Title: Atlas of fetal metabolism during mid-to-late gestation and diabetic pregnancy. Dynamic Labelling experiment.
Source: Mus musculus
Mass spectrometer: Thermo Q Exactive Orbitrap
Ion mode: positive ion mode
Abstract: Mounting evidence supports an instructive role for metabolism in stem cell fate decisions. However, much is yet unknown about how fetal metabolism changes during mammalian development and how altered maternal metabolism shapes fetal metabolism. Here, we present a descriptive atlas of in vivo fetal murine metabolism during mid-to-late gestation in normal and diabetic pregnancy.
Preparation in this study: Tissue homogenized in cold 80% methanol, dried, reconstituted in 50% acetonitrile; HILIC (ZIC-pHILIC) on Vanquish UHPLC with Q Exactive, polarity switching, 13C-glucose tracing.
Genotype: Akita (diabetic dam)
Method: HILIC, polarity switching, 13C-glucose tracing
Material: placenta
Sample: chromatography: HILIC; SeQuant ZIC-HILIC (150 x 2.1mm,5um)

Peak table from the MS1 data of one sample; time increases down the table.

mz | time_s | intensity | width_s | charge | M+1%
202.068 | 659 | 2.0e4 | 17 | - | -
166.086 | 659 | 1.4e4 | 24 | - | -
152.056 | 659 | 1.4e4 | 24 | - | -
134.045 | 659 | 1.3e4 | 14 | - | -
143.081 | 659 | 1.0e4 | 14 | - | -
288.947 | 659 | 1.0e4 | 30 | - | -
140.069 | 659 | 9.8e3 | 24 | - | -
268.103 | 659 | 9.6e3 | 24 | - | -
136.075 | 659 | 8.7e3 | 44 | - | -
198.123 | 659 | 8.5e3 | 27 | - | -
173.091 | 659 | 7.6e3 | 30 | - | -
156.042 | 659 | 6.5e3 | 61 | - | -
150.112 | 659 | 5.2e3 | 315 | - | -
135.080 | 659 | 5.1e3 | 164 | - | -
96.045 | 659 | 4.7e3 | 58 | - | -
406.201 | 659 | 4.7e3 | 211 | - | -
125.082 | 659 | 4.5e3 | 55 | - | -
191.053 | 659 | 4.4e3 | 227 | - | -
72.045 | 659 | 4.3e3 | 154 | - | -
262.906 | 659 | 4.2e3 | 34 | - | -
108.044 | 659 | 4.2e3 | 54 | - | -
354.209 | 659 | 3.8e3 | 34 | - | -
73.065 | 659 | 3.7e3 | 100 | - | -
215.102 | 659 | 3.5e3 | 48 | - | -
324.898 | 659 | 3.5e3 | 164 | - | -
161.128 | 662 | 1.1e4 | 41 | - | -
264.888 | 662 | 7.0e3 | 164 | - | -
346.880 | 662 | 4.4e3 | 83 | - | -
209.059 | 662 | 3.0e3 | 174 | - | -
170.081 | 662 | 2.8e3 | 27 | - | -
353.002 | 666 | 1.7e4 | 17 | - | -
204.147 | 666 | 1.3e4 | 17 | - | -
242.906 | 666 | 1.2e4 | 124 | - | -
158.128 | 666 | 6.2e3 | 21 | - | -
317.996 | 666 | 4.6e3 | 114 | - | -
204.922 | 666 | 4.6e3 | 103 | - | -
250.999 | 666 | 3.5e3 | 96 | - | -
105.070 | 666 | 3.0e3 | 65 | - | -
463.144 | 666 | 2.8e3 | 38 | - | -
464.079 | 669 | 6.1e4 | 17 | - | -
212.111 | 669 | 5.5e3 | 113 | - | -
246.921 | 669 | 5.2e3 | 114 | - | -
332.867 | 669 | 5.0e3 | 114 | - | -
140.118 | 669 | 4.1e3 | 24 | - | -
212.127 | 669 | 4.0e3 | 45 | - | -
94.065 | 669 | 3.6e3 | 175 | - | -
444.269 | 673 | 5.0e3 | 24 | - | -
301.168 | 673 | 3.3e3 | 20 | - | -
242.877 | 673 | 3.0e3 | 114 | - | -
209.153 | 673 | 2.8e3 | 80 | - | -
314.178 | 673 | 2.7e3 | 83 | - | -
301.151 | 676 | 2.3e4 | 20 | - | -
250.037 | 676 | 1.9e4 | 24 | - | -
122.027 | 676 | 7.2e3 | 28 | - | -
140.037 | 676 | 5.6e3 | 31 | - | -
272.019 | 676 | 4.3e3 | 14 | - | -
279.685 | 679 | 1.2e4 | 24 | 2 | 29
213.120 | 679 | 1.0e4 | 24 | - | -
163.107 | 679 | 5.1e3 | 21 | - | -
157.122 | 679 | 3.0e3 | 141 | - | -
143.039 | 683 | 4.8e4 | 136 | - | -
405.008 | 683 | 3.6e4 | 14 | - | -
115.087 | 683 | 3.4e4 | 28 | - | -
499.078 | 683 | 1.7e4 | 14 | - | -
603.021 | 683 | 1.7e4 | 14 | - | -
598.065 | 683 | 1.4e4 | 14 | - | -
625.002 | 683 | 1.3e4 | 14 | - | -
545.978 | 683 | 1.1e4 | 14 | - | -
155.079 | 683 | 4.7e3 | 41 | - | -
85.076 | 683 | 3.0e3 | 100 | - | -
176.961 | 683 | 2.6e3 | 38 | - | -
523.996 | 686 | 4.3e4 | 18 | - | -
184.888 | 686 | 9.2e3 | 35 | - | -
567.959 | 686 | 8.2e3 | 14 | - | -
224.880 | 686 | 5.1e3 | 87 | - | -
115.123 | 686 | 4.2e3 | 140 | - | -
70.066 | 686 | 3.9e3 | 24 | - | -
80.948 | 686 | 3.1e3 | 31 | - | -
225.184 | 686 | 2.4e3 | 45 | - | -
80.050 | 690 | 5.0e3 | 780 | - | -
341.002 | 693 | 8.3e4 | 17 | - | -
362.983 | 693 | 3.4e4 | 17 | - | -
384.965 | 693 | 1.8e4 | 17 | - | -
406.947 | 693 | 1.1e4 | 17 | - | -
239.113 | 693 | 7.6e3 | 17 | - | -
145.133 | 693 | 6.5e3 | 28 | - | -
292.875 | 693 | 4.3e3 | 48 | - | -
714.555 | 693 | 4.1e3 | 21 | - | -
292.034 | 693 | 2.9e3 | 17 | - | -
212.164 | 693 | 2.5e3 | 21 | - | -
81.045 | 693 | 2.3e3 | 83 | - | -
240.170 | 697 | 4.0e3 | 217 | - | -
714.806 | 697 | 3.9e3 | 17 | - | -
410.567 | 697 | 3.6e3 | 14 | 3 | 111
303.902 | 697 | 3.0e3 | 107 | - | -
113.096 | 697 | 2.9e3 | 42 | - | -
198.943 | 697 | 2.4e3 | 14 | - | -
350.227 | 700 | 1.3e4 | 21 | - | -
140.959 | 700 | 6.8e3 | 120 | - | -
199.096 | 700 | 2.8e3 | 38 | - | -
155.990 | 700 | 2.5e3 | 17 | - | -
175.144 | 704 | 1.0e4 | 20 | - | -
322.909 | 704 | 7.0e3 | 137 | - | -
126.022 | 704 | 5.9e3 | 38 | - | -
243.936 | 704 | 4.1e3 | 120 | - | -
118.082 | 704 | 3.5e3 | 27 | - | -
133.080 | 704 | 3.1e3 | 21 | - | -
171.120 | 704 | 2.4e3 | 80 | - | -
149.132 | 704 | 2.1e3 | 35 | - | -
144.138 | 707 | 1.1e4 | 24 | - | -
190.156 | 707 | 8.6e3 | 13 | - | -
400.885 | 707 | 4.2e3 | 90 | - | -
326.880 | 707 | 4.0e3 | 124 | - | -
356.854 | 707 | 3.5e3 | 90 | - | -
227.200 | 707 | 3.1e3 | 48 | - | -
354.209 | 707 | 2.5e3 | 24 | - | -
183.137 | 707 | 2.3e3 | 48 | - | -
250.891 | 711 | 8.9e3 | 127 | - | -
128.082 | 711 | 2.5e3 | 27 | - | -
179.106 | 711 | 2.4e3 | 31 | - | -
99.081 | 711 | 2.4e3 | 27 | - | -
177.127 | 711 | 2.4e3 | 21 | - | -
256.932 | 711 | 1.9e3 | 27 | - | -
128.958 | 714 | 2.4e3 | 90 | - | -
121.028 | 714 | 2.4e3 | 52 | - | -
144.927 | 717 | 5.7e4 | 375 | - | -
88.112 | 717 | 1.8e4 | 31 | - | -
366.872 | 717 | 5.7e3 | 127 | - | -
202.933 | 717 | 5.1e3 | 127 | - | -
357.988 | 717 | 4.4e3 | 104 | - | -
360.863 | 721 | 3.8e3 | 100 | - | -
446.843 | 721 | 3.6e3 | 45 | - | -
162.906 | 721 | 2.7e3 | 17 | - | -
234.917 | 724 | 4.8e4 | 130 | - | -
340.881 | 724 | 1.4e4 | 127 | - | -
252.024 | 724 | 9.7e3 | 352 | - | -
212.114 | 724 | 3.1e3 | 42 | - | -
305.898 | 724 | 2.5e3 | 28 | - | -
105.070 | 724 | 2.4e3 | 62 | - | -
487.211 | 728 | 3.6e4 | 21 | 1 | 17
380.873 | 728 | 5.7e3 | 124 | - | -
114.128 | 728 | 2.5e3 | 79 | - | -
144.101 | 731 | 8.0e4 | 24 | 1 | 8
347.141 | 731 | 3.0e4 | 24 | 1 | 16
168.945 | 731 | 3.0e4 | 171 | - | -
509.193 | 731 | 9.8e3 | 21 | - | -
146.925 | 731 | 4.6e3 | 217 | - | -
240.917 | 731 | 4.3e3 | 120 | - | -
391.105 | 731 | 4.2e3 | 21 | - | -
400.855 | 731 | 4.0e3 | 62 | - | -
139.086 | 731 | 2.3e3 | 52 | - | -
250.999 | 731 | 2.1e3 | 38 | - | -
274.909 | 735 | 2.8e4 | 127 | - | -
369.123 | 735 | 9.4e3 | 25 | - | -
290.883 | 735 | 6.2e3 | 124 | - | -
129.957 | 735 | 4.4e3 | 282 | - | -
273.959 | 735 | 3.5e3 | 86 | - | -
318.899 | 735 | 3.4e3 | 55 | - | -
108.044 | 735 | 2.7e3 | 109 | - | -
208.938 | 735 | 2.6e3 | 69 | - | -
376.016 | 735 | 2.3e3 | 38 | - | -
372.214 | 738 | 2.0e4 | 21 | - | -
183.110 | 738 | 2.0e4 | 21 | - | -
205.092 | 738 | 1.5e4 | 21 | - | -
116.107 | 738 | 1.0e4 | 24 | - | -
162.125 | 738 | 7.0e3 | 17 | - | -
245.084 | 738 | 4.8e3 | 14 | - | -
362.021 | 738 | 4.7e3 | 117 | - | -
444.847 | 738 | 3.1e3 | 45 | - | -
338.868 | 738 | 2.3e3 | 38 | - | -
98.097 | 742 | 1.3e4 | 24 | - | -
244.932 | 742 | 1.3e4 | 425 | - | -
143.117 | 742 | 7.2e3 | 21 | - | -
319.160 | 742 | 2.9e3 | 21 | - | -
78.956 | 742 | 2.8e3 | 41 | - | -
180.963 | 742 | 2.6e3 | 31 | - | -
300.896 | 742 | 2.5e3 | 55 | - | -
256.058 | 745 | 3.8e3 | 125 | - | -
188.128 | 745 | 2.9e3 | 28 | - | -
177.127 | 745 | 2.6e3 | 24 | - | -
170.081 | 745 | 2.3e3 | 38 | - | -
215.076 | 749 | 5.0e3 | 296 | - | -
153.102 | 749 | 3.0e3 | 45 | - | -
117.102 | 752 | 1.1e4 | 34 | - | -
316.187 | 752 | 4.9e3 | 168 | - | -
664.782 | 755 | 2.5e4 | 34 | 2 | 71
103.087 | 755 | 8.4e3 | 31 | - | -
130.122 | 755 | 2.8e3 | 109 | - | -
366.039 | 759 | 6.4e4 | 14 | - | -
304.065 | 759 | 5.5e4 | 14 | - | -
388.021 | 759 | 3.5e4 | 14 | - | -
276.070 | 759 | 2.2e4 | 14 | - | -
286.054 | 759 | 2.0e4 | 14 | - | -
410.003 | 759 | 1.7e4 | 14 | - | -
258.060 | 759 | 1.1e4 | 14 | - | -
137.025 | 759 | 3.8e3 | 211 | - | -
300.927 | 759 | 3.6e3 | 110 | - | -
145.097 | 759 | 2.5e3 | 21 | - | -
113.096 | 759 | 2.5e3 | 21 | - | -
317.941 | 759 | 2.4e3 | 21 | - | -
